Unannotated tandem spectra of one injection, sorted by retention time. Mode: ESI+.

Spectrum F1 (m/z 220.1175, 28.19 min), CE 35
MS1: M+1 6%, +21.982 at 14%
89.995 18
174.084 4
184.013 27
202.052 100

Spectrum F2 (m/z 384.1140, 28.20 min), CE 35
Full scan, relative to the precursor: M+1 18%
252.082 100

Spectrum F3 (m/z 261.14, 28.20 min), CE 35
243.111 100

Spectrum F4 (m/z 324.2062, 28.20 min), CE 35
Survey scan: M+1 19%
268.162 100

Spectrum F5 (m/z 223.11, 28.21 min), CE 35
119.966 100
204.871 4
205.980 4

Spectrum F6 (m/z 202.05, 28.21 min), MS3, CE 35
97.824 5
99.873 4
115.801 18
123.998 4
141.913 11
156.119 5
166.128 5
173.933 20
183.994 100

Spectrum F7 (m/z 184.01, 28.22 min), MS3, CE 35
100.170 3
123.947 15
141.988 100
156.178 5
166.085 36

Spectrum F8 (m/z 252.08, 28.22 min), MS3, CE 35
136.061 17
162.087 17
188.019 4
192.067 9
206.025 42
234.137 100

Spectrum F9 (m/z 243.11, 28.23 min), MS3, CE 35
132.051 15
197.048 100
225.073 68

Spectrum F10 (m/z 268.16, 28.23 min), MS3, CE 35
212.088 100
252.201 4

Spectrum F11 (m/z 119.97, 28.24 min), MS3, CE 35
90.944 100
92.994 14

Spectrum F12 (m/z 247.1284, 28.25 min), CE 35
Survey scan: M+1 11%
132.044 3
183.000 5
187.071 4
201.168 44
210.868 29
212.069 11
229.000 100

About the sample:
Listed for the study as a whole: food metagenome, blank sample
Mass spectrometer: LTQ-FT (Thermo Fisher Scientific)
Run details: organism: food metagenome; food: Pork sausage Vienna
Study: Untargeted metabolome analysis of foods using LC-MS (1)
